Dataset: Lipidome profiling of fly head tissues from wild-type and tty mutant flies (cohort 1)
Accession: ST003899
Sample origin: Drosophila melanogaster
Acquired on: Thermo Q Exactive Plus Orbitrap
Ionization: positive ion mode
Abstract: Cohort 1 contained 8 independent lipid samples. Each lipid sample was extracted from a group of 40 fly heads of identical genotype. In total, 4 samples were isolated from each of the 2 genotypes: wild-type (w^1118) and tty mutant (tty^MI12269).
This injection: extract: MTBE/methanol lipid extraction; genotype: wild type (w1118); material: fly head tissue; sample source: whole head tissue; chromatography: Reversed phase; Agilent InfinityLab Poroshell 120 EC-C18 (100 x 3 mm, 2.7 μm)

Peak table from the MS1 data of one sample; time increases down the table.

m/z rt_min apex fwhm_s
416.243 15.94 9.0e4 3
447.347 15.94 8.4e4 3
832.242 15.94 6.6e4 4
789.680 15.94 6.2e4 4
826.748 15.94 5.7e4 4
808.703 15.94 3.4e5 3
860.734 15.94 2.0e5 3
850.696 15.94 1.6e5 4
375.304 15.94 9.9e4 11
654.000 15.94 8.5e4 7
760.587 15.94 7.9e4 6
324.274 15.94 6.1e4 8
875.709 15.95 8.8e4 4
864.694 15.95 8.1e4 4
543.455 15.95 5.9e4 3
825.735 15.97 1.4e5 12
852.766 15.98 3.5e5 6
955.851 15.98 1.4e5 9
866.781 15.98 1.1e5 16
331.209 15.98 6.1e4 4
516.427 15.98 6.1e4 6
891.785 15.99 9.2e4 5
497.447 15.99 5.1e4 2
329.247 16.00 7.7e4 5
855.811 16.00 1.4e5 8
536.958 16.00 6.7e4 13
435.314 16.00 5.8e4 4
924.785 16.01 5.0e5 7
896.771 16.01 4.6e5 2
809.707 16.01 3.4e5 3
835.721 16.01 3.0e5 3
500.371 16.01 3.0e5 5
852.729 16.01 2.7e5 7
777.696 16.01 2.1e5 10
920.826 16.01 2.1e5 9
838.739 16.01 2.0e5 10
595.941 16.01 1.8e5 4
892.795 16.01 1.8e5 3
876.765 16.01 1.7e5 15
863.691 16.01 1.6e5 10
464.292 16.01 1.4e5 4
894.811 16.01 1.4e5 9
610.184 16.01 1.2e5 4
772.720 16.01 1.1e5 11
794.013 16.01 1.0e5 7
564.988 16.01 1.0e5 4
908.791 16.01 9.7e4 5
827.717 16.01 9.2e4 3
743.542 16.01 8.5e4 5
815.654 16.01 7.9e4 5
795.443 16.01 6.7e4 8
839.752 16.01 6.3e4 4
530.443 16.01 6.1e4 4
365.236 16.01 6.0e4 4
307.248 16.02 1.4e5 7
825.755 16.02 1.1e5 8
758.221 16.02 9.3e4 6
759.223 16.02 7.5e4 6
507.424 16.02 5.4e4 4
511.077 16.02 5.0e4 4
868.758 16.04 8.7e4 9
879.785 16.05 1.6e5 12
894.776 16.05 8.8e4 15
420.319 16.06 7.9e4 11
311.258 16.06 7.3e4 10
327.008 16.06 6.6e4 4
548.476 16.06 2.7e5 7
827.698 16.06 2.3e5 6
813.693 16.06 2.1e5 4
801.685 16.06 2.0e5 11
950.799 16.06 1.5e5 9
819.994 16.06 1.3e5 7
318.191 16.06 1.2e5 7
821.491 16.06 1.1e5 10
841.669 16.06 9.4e4 5
306.264 16.06 9.0e4 2
344.157 16.06 7.7e4 7
727.666 16.06 7.2e4 8
729.561 16.06 7.2e4 7
339.345 16.06 6.4e4 4
516.427 16.06 5.8e4 4
578.587 16.06 5.2e4 4
803.713 16.09 2.2e5 11
824.733 16.10 1.1e5 16
450.277 16.10 5.7e4 5
356.279 16.11 7.2e4 7
534.887 16.12 6.7e4 5
574.492 16.12 5.8e4 6
860.734 16.12 5.8e4 5
399.347 16.12 5.2e4 12
847.537 16.13 6.5e4 5
548.467 16.13 5.3e4 7
862.750 16.13 5.0e5 8
549.455 16.13 6.4e4 5
933.858 16.14 4.9e5 3
430.259 16.14 4.2e5 3
814.696 16.14 1.8e5 3
464.349 16.14 1.6e5 11
372.319 16.14 1.5e5 3
759.575 16.14 1.0e5 9
